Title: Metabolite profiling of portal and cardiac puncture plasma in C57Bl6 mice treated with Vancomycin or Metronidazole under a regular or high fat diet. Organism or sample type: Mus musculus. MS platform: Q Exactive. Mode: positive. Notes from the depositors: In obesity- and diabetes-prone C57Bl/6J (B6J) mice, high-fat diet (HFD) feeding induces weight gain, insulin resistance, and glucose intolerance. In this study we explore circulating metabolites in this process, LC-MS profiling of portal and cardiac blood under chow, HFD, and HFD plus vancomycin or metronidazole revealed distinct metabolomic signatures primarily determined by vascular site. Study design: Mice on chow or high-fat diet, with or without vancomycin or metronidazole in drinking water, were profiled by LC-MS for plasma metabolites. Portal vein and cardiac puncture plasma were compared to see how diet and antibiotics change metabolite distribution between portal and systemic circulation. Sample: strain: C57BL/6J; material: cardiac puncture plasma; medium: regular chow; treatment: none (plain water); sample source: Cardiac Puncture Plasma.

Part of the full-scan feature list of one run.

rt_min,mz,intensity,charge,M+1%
5.21,116.070,2.4e5,-,-
5.21,264.132,3.0e5,-,-
5.21,103.049,2.3e5,-,-
5.22,263.072,8.3e5,-,-
5.22,280.148,5.5e5,-,-
5.22,342.137,1.9e5,-,-
5.22,273.046,5.9e5,1,11
5.22,653.457,3.1e5,-,-
5.23,74.096,1.9e6,-,-
5.23,81.025,3.3e5,-,-
5.24,505.386,2.7e5,1,20
5.24,653.959,2.3e5,-,-
5.25,80.020,1.3e6,-,-
5.25,624.437,3.4e5,2,61
5.25,260.073,9.8e5,-,-
5.25,178.088,9.2e5,1,10
5.25,238.092,4.0e5,1,12
5.26,515.363,1.8e5,-,-
5.26,114.091,4.6e5,1,5
5.28,158.026,1.1e6,-,-
5.29,257.111,3.3e5,1,15
5.29,342.137,2.4e5,-,-
5.29,364.119,2.2e5,-,-
5.31,595.417,3.2e5,2,72
5.31,233.061,6.5e5,1,8
5.32,277.087,1.4e6,1,10
5.32,550.625,1.4e6,1,43
5.32,81.025,2.5e5,-,-
5.34,704.490,2.3e5,1,35
5.35,522.594,3.1e5,1,33
5.35,130.158,1.2e6,-,-
5.35,196.153,2.8e5,-,-
5.35,675.470,2.5e5,2,89
5.36,540.423,2.3e5,-,-
5.37,80.020,7.3e5,-,-
5.37,342.137,2.0e5,-,-
5.37,190.049,7.0e5,1,11
5.37,140.999,4.1e5,-,-
5.38,211.042,2.8e5,-,-
5.38,244.060,2.5e5,-,-
5.38,566.396,2.5e5,-,-
5.39,306.078,2.8e5,-,-
5.40,220.062,3.8e5,-,-
5.40,527.400,2.8e5,2,55
5.40,646.450,3.1e5,-,-
5.40,182.128,6.6e5,-,-
5.40,173.077,2.7e5,-,-
5.40,223.987,2.4e5,-,-
5.40,284.097,1.9e5,-,-
5.41,144.981,8.6e5,1,5
5.41,83.060,7.1e5,-,-
5.41,396.453,1.8e5,-,-
5.41,340.100,5.3e5,-,-
5.42,74.096,2.1e6,-,-
5.42,646.952,2.0e5,1,20
5.42,157.096,1.8e5,-,-
5.42,296.043,2.2e5,-,-
5.42,617.931,1.8e5,-,-
5.44,201.983,1.1e6,1,4
5.44,183.112,3.8e5,1,11
5.44,203.034,3.4e5,1,10
5.44,260.051,2.9e5,1,14
5.44,168.112,2.2e5,-,-
5.44,465.166,4.6e5,1,20
5.45,74.096,2.0e6,-,-
5.45,205.067,1.9e6,1,7
5.45,155.053,1.1e6,-,-
5.46,141.003,3.8e5,-,-
5.46,214.084,2.8e5,-,-
5.46,617.429,2.4e5,1,32
5.46,708.141,1.1e6,1,39
5.46,181.052,5.9e5,-,-
5.47,248.062,5.9e5,1,13
5.47,83.060,6.5e5,-,-
5.47,138.054,2.0e5,-,-
5.48,226.109,2.4e5,-,-
5.48,312.128,2.9e5,1,22
5.48,451.154,2.2e5,-,-
5.48,226.081,1.7e6,1,10
5.48,204.085,1.5e6,1,11
5.48,222.096,1.3e6,1,11
5.48,80.020,5.6e5,-,-
5.48,112.050,2.7e5,-,-
5.48,798.533,2.3e5,-,-
5.49,774.535,1.3e6,1,49
5.50,697.483,2.8e5,-,-
5.50,772.520,2.4e5,1,48
5.50,588.409,1.8e5,2,69
5.50,80.024,1.3e6,-,-
5.51,762.535,2.8e5,1,48
5.52,752.551,1.9e6,1,46
5.52,345.228,3.1e5,-,-
5.52,83.167,1.8e5,-,-
5.52,159.112,7.2e5,-,-
5.52,367.235,2.1e5,1,30
5.53,344.225,2.0e6,-,-
5.54,549.412,2.2e5,2,82
5.54,668.463,1.9e5,2,80
5.54,792.546,2.7e6,1,49
5.54,790.530,1.9e6,1,49
